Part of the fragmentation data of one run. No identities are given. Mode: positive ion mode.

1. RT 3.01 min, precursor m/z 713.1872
77.9658 4
185.8878 4
211.9583 4
275.0240 4
321.0576 74
327.6859 4
339.0680 100
339.1086 6
349.8004 4
397.1102 16
402.9409 4
410.8870 4
504.8405 4
677.5602 5

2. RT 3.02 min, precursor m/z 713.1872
72.9212 3
91.1286 3
95.8588 3
321.0573 75
335.2930 4
335.3307 11
335.3700 7
339.0682 100
397.1109 13
572.3871 5

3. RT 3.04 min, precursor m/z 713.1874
82.9153 5
164.9355 5
321.0574 72
335.2892 6
335.3246 14
335.3824 6
339.0683 100
397.1089 14
424.1059 5
594.8724 5

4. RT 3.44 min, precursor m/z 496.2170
65.9635 4
111.8761 4
163.0383 10
264.1216 31
334.1635 23
335.2979 8
335.3401 15
464.2850 5
496.2166 100

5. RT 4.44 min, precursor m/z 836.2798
71.0497 3
85.0287 5
125.0597 2
129.0544 3
151.0387 64
153.0543 14
169.0492 49
181.0491 100
313.0919 4

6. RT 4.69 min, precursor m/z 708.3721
211.0961 10
321.1664 6
353.1850 43
354.1882 99
355.1910 100
356.1937 39
443.1941 6
444.1980 10
475.2223 8
476.2249 21
514.2407 14
528.2579 9
546.2665 21
676.2936 6

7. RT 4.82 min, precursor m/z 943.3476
177.0908 2
299.0544 38
308.1629 6
320.1638 100
337.1901 20
461.1077 5
943.3452 6

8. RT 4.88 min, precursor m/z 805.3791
151.0384 10
177.0545 5
195.0653 7
235.1361 3
260.1290 4
269.2106 3
287.0548 13
320.6633 3
367.3837 3
424.8282 3
527.2371 47
773.3561 7
805.3799 100

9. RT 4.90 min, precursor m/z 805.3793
84.8783 3
85.0282 3
151.0389 8
195.0649 7
287.0543 11
527.2385 29
595.1727 4
773.3558 11
805.3795 100

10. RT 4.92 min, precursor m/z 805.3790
151.0386 10
287.0540 17
426.7190 7
456.1832 6
527.2356 38
747.6660 10
773.3492 29
805.3787 100

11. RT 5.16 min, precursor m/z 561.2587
60.9046 3
122.0964 10
170.0596 6
194.0974 3
230.0811 20
262.9586 3
351.1260 6
351.1696 100
515.4993 4
543.1945 3

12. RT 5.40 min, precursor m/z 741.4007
85.0289 4
202.8013 2
287.0539 22
353.1845 5
697.3563 13
741.4017 100

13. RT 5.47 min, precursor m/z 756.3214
209.0445 2
272.9416 2
285.0764 2
311.1255 3
335.3910 3
339.1223 15
341.1375 100
357.1322 5
389.9808 2
413.1948 26
503.1896 45
519.1857 2
626.6450 2

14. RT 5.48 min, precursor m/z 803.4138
56.9614 5
76.0668 5
120.0816 6
126.8832 5
289.0150 7
335.4041 9
349.1912 14
658.3219 22
675.3522 100

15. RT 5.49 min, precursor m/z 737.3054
82.9170 7
211.7503 8
240.7800 7
335.3905 8
355.0406 7
355.0787 33
362.8781 7
429.1532 37
465.8552 7
516.5100 8
535.9422 7
595.1641 8
661.3348 9
737.3037 100

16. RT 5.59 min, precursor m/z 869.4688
138.0912 16
212.1638 12
252.1001 6
339.1689 10
389.1873 6
409.2072 6
413.2431 10
457.2323 16
469.2321 100
526.2683 33
633.3413 31
735.3709 14
809.4422 7
869.4659 87

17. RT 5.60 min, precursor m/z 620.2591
52.9460 4
85.0287 6
89.8728 5
289.1947 6
303.2072 6
381.1792 13
399.1884 7
565.6396 7
620.2567 100

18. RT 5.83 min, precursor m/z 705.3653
50.8966 4
341.1844 13
370.9433 5
628.3138 6
688.3356 27
705.3644 100

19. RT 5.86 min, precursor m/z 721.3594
53.9891 5
82.9264 6
283.9657 8
331.0992 9
335.1709 6
335.3686 20
335.4082 12
417.2165 6
441.0935 8
518.2064 7
670.5204 8
721.3582 100

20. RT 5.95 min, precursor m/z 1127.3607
85.0287 7
151.0387 23
286.0833 7
287.0910 7
387.1426 7
433.0920 4
447.0734 13
461.0856 7
465.0801 4
533.1425 4
581.1083 7
599.1171 57
655.1815 8
673.1899 100

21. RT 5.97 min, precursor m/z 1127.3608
85.0286 7
129.0543 5
151.0390 25
286.0854 5
287.0897 8
387.1419 8
433.0918 5
447.0696 13
581.1072 11
599.1169 74
673.1900 100

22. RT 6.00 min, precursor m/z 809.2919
258.1118 3
293.1288 4
353.1491 4
490.2061 2
540.2454 8
647.2374 100
717.3268 4
731.3446 5
747.4350 3
749.3519 47
749.4828 3
791.3675 4

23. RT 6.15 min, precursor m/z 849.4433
188.1064 7
259.1228 45
287.1190 14
319.1432 49
397.2119 11
457.2322 100
506.2423 20
513.2250 9
580.3122 14
656.2903 7
657.3056 8
683.4860 7
729.3644 9
849.4444 33

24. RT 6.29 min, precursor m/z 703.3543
144.0806 78
217.0279 4
255.1482 45
283.1436 9
307.1415 8
404.1852 12
417.1362 29
421.2116 5
515.2527 7
686.3164 12
687.6354 5
703.3472 100

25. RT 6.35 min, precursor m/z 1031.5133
221.0780 13
291.1190 10
453.1720 100
527.2456 25
1031.5144 2

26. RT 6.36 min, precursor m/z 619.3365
54.0716 4
96.9133 4
111.0808 25
167.1429 22
248.1032 6
296.1285 8
447.5049 5
545.2657 31
619.3374 100

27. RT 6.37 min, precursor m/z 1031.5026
221.0779 13
291.1197 8
300.1432 3
453.1721 100
527.2452 26

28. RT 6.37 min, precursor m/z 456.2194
208.1304 95
220.1304 4
264.1199 15
292.1152 7
294.1656 8
338.1570 14
340.9958 6
364.1352 3
382.1463 100
456.2210 5

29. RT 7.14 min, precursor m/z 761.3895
120.0807 8
184.0734 20
249.1019 11
251.1174 11
267.1125 100
407.1965 6
437.2057 7
532.2213 6
534.2400 10
572.4737 9
637.2876 8
670.3029 8
687.3133 35
761.3906 13

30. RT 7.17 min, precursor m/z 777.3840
55.9476 5
246.1125 32
249.1390 8
258.1114 15
260.1271 10
321.1595 25
380.9943 6
448.2393 14
467.2167 10
476.2311 8
508.2577 39
670.4694 8
717.3646 44
777.3853 100

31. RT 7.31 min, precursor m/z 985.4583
159.1378 4
205.0466 10
235.0937 7
305.1352 8
309.1661 7
339.1404 16
467.1881 32
523.2502 3
537.2303 7
541.2613 26
625.3177 35
699.2819 64
753.3651 19
985.4580 100

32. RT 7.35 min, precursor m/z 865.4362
167.0711 4
251.1171 6
258.1128 16
260.1275 4
293.1282 9
339.1477 5
353.1498 14
462.2173 10
490.2106 10
596.3096 11
639.4930 5
647.3488 4
805.4147 21
865.4361 100

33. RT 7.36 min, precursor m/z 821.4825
108.0809 6
130.0650 4
168.0807 3
214.0868 10
309.1585 11
533.2307 5
596.2883 3
613.3165 24
628.3175 10
645.3424 100
656.3140 6
670.4785 3
673.3373 37
747.4130 10

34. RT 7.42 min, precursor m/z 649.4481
59.0498 4
131.1061 5
177.0880 92
193.1194 37
207.0985 49
223.1297 100
251.1236 2
253.1401 60
269.1714 8
283.1499 5
299.1823 11
369.2239 5

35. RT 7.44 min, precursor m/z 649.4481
59.0498 4
131.1065 4
177.0880 89
193.1193 34
207.0985 52
223.1297 100
251.1254 3
253.1401 60
269.1714 8
283.1497 5
297.1670 2
299.1821 7
369.2233 5

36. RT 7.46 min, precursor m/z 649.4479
59.0498 3
131.1064 5
177.0880 94
193.1192 38
207.0984 51
223.1297 100
251.1250 3
253.1400 61
269.1714 9
283.1502 4
297.1664 3
299.1818 8
339.2135 2
369.2232 5

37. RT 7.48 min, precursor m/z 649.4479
59.0498 4
131.1067 5
177.0880 100
193.1193 40
207.0984 57
223.1297 100
251.1241 3
253.1401 60
269.1717 8
283.1510 4
297.1666 2
299.1818 8
369.2229 5

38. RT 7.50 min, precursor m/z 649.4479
59.0498 4
131.1066 5
177.0879 99
193.1192 39
207.0984 55
223.1297 100
251.1241 3
253.1400 60
269.1720 7
283.1507 4
297.1660 2
299.1824 7
369.2247 6

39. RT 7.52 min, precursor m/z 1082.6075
107.0493 35
151.0386 9
177.0542 57
179.0698 27
181.0856 6
181.1218 10
195.0645 14
207.1012 27
223.0959 100
227.1277 8
251.1271 68
279.1591 14
297.1690 39
459.2215 23

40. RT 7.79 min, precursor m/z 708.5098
57.0705 2
439.2019 14
495.2649 94
551.3273 100
607.3898 92
663.4521 59

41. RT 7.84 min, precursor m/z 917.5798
503.2433 21
521.2523 11
547.2341 9
551.2664 61
552.2785 32
565.2443 31
579.2622 64
580.2719 10
606.2460 17
607.2543 48
621.2345 22
639.2792 100
885.5510 42
917.5735 57

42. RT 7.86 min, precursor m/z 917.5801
503.2430 20
521.2555 13
547.2322 9
551.2666 56
552.2778 36
565.2439 33
579.2610 65
580.2710 10
606.2449 17
607.2538 42
621.2394 19
639.2800 100
885.5493 36
917.5719 51

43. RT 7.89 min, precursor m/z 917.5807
503.2428 21
521.2544 12
547.2341 9
551.2662 57
552.2777 33
565.2443 31
579.2618 62
606.2467 16
607.2543 42
621.2471 18
639.2798 100
858.5637 9
885.5502 39
917.5731 49

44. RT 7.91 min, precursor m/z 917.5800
503.2435 22
521.2547 14
547.2328 10
551.2667 54
552.2781 33
565.2429 32
579.2615 66
580.2729 10
606.2469 16
607.2542 44
621.2385 20
639.2798 100
885.5499 38
917.5739 51

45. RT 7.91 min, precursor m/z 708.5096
57.0708 3
439.2023 13
495.2650 95
551.3273 100
607.3900 92
663.4520 63

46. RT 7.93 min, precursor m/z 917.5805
503.2449 22
521.2542 13
551.2666 63
552.2787 33
565.2443 30
579.2615 62
580.2709 9
606.2465 15
607.2540 43
621.2407 18
639.2799 100
799.5462 9
885.5485 38
917.5729 52

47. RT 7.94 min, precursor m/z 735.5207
59.0498 4
131.1064 6
177.0880 79
184.0731 6
193.1193 71
207.0984 23
209.1509 3
223.1298 100
239.1611 7
253.1402 23
267.1556 3
269.1715 17
309.2018 2
339.2133 3

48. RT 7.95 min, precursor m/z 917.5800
503.2436 20
521.2540 13
547.2336 10
551.2673 61
552.2776 34
565.2435 33
579.2615 62
606.2464 18
607.2543 45
621.2530 16
639.2798 100
799.5526 10
885.5504 40
917.5735 50

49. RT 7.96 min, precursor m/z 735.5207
59.0498 4
131.1066 6
177.0880 79
184.0731 8
193.1194 71
207.0985 21
209.1508 4
223.1298 100
239.1608 7
253.1402 21
267.1562 4
269.1715 15
309.2018 3
339.2127 3

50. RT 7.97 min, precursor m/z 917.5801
503.2434 21
521.2538 11
547.2321 10
551.2662 59
552.2775 31
565.2430 30
579.2614 61
580.2696 9
606.2463 17
607.2548 40
621.2368 17
639.2798 100
885.5502 36
917.5724 48

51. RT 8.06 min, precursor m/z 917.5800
503.2432 20
521.2534 15
551.2661 65
552.2765 38
565.2440 32
579.2609 67
580.2689 12
606.2451 19
607.2541 47
621.2610 14
639.2806 100
799.5504 11
885.5510 44
917.5742 54

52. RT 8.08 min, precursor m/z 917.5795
503.2436 21
521.2553 12
547.2336 11
551.2659 59
552.2762 34
565.2435 33
579.2613 62
580.2706 9
606.2451 17
607.2537 41
621.2601 14
639.2809 100
885.5500 36
917.5743 49

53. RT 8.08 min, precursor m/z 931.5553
517.2221 6
561.2127 5
565.2435 100
566.2513 55
593.2380 25
621.2332 23
625.2646 10
635.2491 10
652.2496 5
653.2589 74
844.5455 4
899.5303 6
903.5621 5
931.5440 6

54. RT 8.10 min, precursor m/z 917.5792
503.2433 21
521.2553 12
551.2657 62
552.2756 40
565.2437 32
579.2610 70
580.2700 9
606.2462 17
607.2538 44
621.2509 15
639.2805 100
799.5490 12
885.5497 41
917.5742 55

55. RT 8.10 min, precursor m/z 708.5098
57.0705 2
439.2021 12
495.2649 96
551.3273 100
607.3902 88
663.4523 60

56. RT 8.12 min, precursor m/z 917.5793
503.2434 19
521.2533 12
547.2330 12
551.2658 61
552.2770 33
565.2436 28
579.2608 62
580.2708 9
606.2455 17
607.2542 44
621.2512 13
639.2807 100
885.5504 36
917.5738 47

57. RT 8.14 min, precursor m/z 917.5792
503.2426 20
521.2546 11
547.2350 10
551.2662 59
552.2755 35
565.2434 32
579.2606 63
606.2467 17
607.2540 39
621.2585 13
639.2807 100
799.5573 8
885.5500 37
917.5739 52

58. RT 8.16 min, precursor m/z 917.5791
503.2442 20
521.2540 14
547.2319 10
551.2657 67
552.2755 39
565.2437 30
579.2610 66
580.2697 9
606.2456 16
607.2539 45
621.2578 15
639.2808 100
885.5498 42
917.5739 53

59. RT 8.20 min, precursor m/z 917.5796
503.2431 23
521.2536 13
547.2331 11
551.2657 69
552.2753 41
565.2430 31
579.2609 73
580.2688 11
606.2462 20
607.2539 44
621.2510 13
639.2807 100
885.5490 40
917.5728 54

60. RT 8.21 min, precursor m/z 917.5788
503.2435 21
521.2539 11
547.2337 10
551.2650 70
552.2759 38
565.2435 31
579.2606 66
580.2682 9
606.2458 16
607.2540 44
621.2574 13
639.2803 100
885.5495 38
917.5719 50

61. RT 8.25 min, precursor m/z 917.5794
503.2427 25
521.2537 14
551.2654 69
552.2768 35
565.2438 30
579.2605 63
580.2690 10
606.2460 18
607.2540 42
621.2552 12
639.2805 100
799.5500 9
885.5507 40
917.5735 52

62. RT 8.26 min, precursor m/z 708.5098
383.1409 2
439.2025 12
495.2648 85
551.3273 100
607.3900 82
663.4521 57

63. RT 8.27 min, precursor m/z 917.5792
503.2425 21
521.2555 12
547.2339 9
551.2654 69
552.2762 36
565.2440 33
579.2604 65
606.2469 14
607.2538 41
621.2548 14
639.2806 100
799.5537 10
885.5505 38
917.5726 49

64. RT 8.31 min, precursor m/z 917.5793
503.2423 20
521.2548 11
547.2324 10
551.2656 67
552.2758 34
565.2434 32
579.2610 61
606.2458 15
607.2538 40
621.2455 13
639.2806 100
799.5500 9
885.5510 38
917.5721 53

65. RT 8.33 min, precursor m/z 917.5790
503.2431 25
521.2537 12
551.2661 67
552.2757 40
565.2436 34
579.2599 70
580.2712 9
606.2460 17
607.2542 45
621.2486 13
639.2809 100
799.5498 10
885.5501 41
917.5726 55

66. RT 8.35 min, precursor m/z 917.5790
503.2428 24
521.2542 13
547.2323 10
551.2656 66
552.2756 36
565.2435 32
579.2607 63
606.2451 19
607.2535 42
621.2529 13
639.2801 100
799.5504 9
885.5500 41
917.5740 54

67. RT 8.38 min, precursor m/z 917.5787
503.2422 21
521.2551 12
547.2322 10
551.2657 70
552.2761 36
565.2438 31
579.2605 64
580.2681 10
606.2457 18
607.2539 42
621.2527 14
639.2808 100
885.5493 41
917.5731 53

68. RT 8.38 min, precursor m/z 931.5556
517.2213 6
561.2120 6
565.2436 100
566.2513 56
593.2374 25
620.2258 4
621.2330 24
625.2642 9
635.2480 11
652.2487 4
653.2591 75
844.5435 4
899.5327 7
903.5609 4

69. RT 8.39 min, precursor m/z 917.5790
503.2433 23
521.2540 12
547.2318 9
551.2656 65
552.2762 37
565.2442 32
579.2606 66
580.2675 9
606.2468 16
607.2538 43
621.2467 13
639.2805 100
885.5510 38
917.5722 48

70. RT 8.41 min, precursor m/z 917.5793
503.2433 19
521.2537 13
547.2331 10
551.2656 61
552.2766 35
565.2441 32
579.2608 63
606.2465 17
607.2543 45
621.2412 14
639.2807 100
799.5475 9
885.5504 35
917.5736 51

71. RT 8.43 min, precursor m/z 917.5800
503.2426 22
521.2554 12
547.2334 9
551.2663 58
552.2767 36
565.2437 32
579.2610 56
606.2462 16
607.2543 38
621.2426 13
639.2800 100
799.5480 9
885.5497 37
917.5726 52

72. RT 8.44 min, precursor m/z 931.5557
517.2212 6
561.2115 6
565.2435 100
566.2514 56
575.2273 5
593.2382 24
620.2242 4
621.2325 24
625.2653 10
635.2488 12
653.2592 80
844.5430 4
899.5287 8
903.5573 4

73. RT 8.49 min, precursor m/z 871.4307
198.9681 11
262.9311 12
298.9517 26
313.2726 73
333.1501 100
335.2570 44
336.9674 12
354.9763 27
372.9876 59
407.1870 24
593.2867 12
611.2169 48
615.1901 28
633.2009 36

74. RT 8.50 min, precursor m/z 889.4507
313.2724 12
314.9544 4
333.1503 10
334.9615 4
335.1662 100
353.1764 8
376.1920 7
465.1677 6
471.1590 46
489.1683 5
539.5077 4
575.5010 20
647.4343 6
727.3977 6

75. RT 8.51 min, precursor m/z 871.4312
198.9678 13
262.9312 12
298.9513 23
313.2731 68
333.1503 100
335.2578 40
336.9663 15
354.9762 22
372.9878 56
407.1879 18
593.2059 9
611.2169 46
615.1927 24
633.2028 28

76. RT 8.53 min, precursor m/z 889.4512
84.9102 4
94.0826 5
100.0577 5
106.9795 4
151.0668 5
313.2723 11
314.9571 8
335.1660 100
353.1750 5
464.7499 5
471.1573 43
575.5034 20
746.2184 7

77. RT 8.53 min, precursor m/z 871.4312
198.9684 9
262.9300 10
298.9522 22
313.2729 65
333.1504 100
335.2577 40
336.9666 10
354.9781 21
372.9883 48
407.1844 16
593.2037 8
611.2163 42
615.1940 20
633.2003 31

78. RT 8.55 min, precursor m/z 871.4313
198.9686 7
262.9292 9
298.9514 22
313.2730 68
333.1503 100
335.2567 37
336.9656 7
354.9767 18
372.9886 45
407.1872 18
593.2015 7
611.2145 45
615.1975 25
633.1990 24

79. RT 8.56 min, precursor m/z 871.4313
198.9674 9
298.9517 23
313.2728 57
333.1505 100
335.2581 39
336.9659 16
354.9768 22
372.9875 58
407.1871 19
611.2166 44
615.1945 24
633.2009 25
714.1435 8
812.6555 8

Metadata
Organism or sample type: Catharanthus roseus
Acquired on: Orbitrap Fusion
Run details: setting: botanical garden, adult live plants; material: flower
Data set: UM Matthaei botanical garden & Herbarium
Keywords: Plant peptides
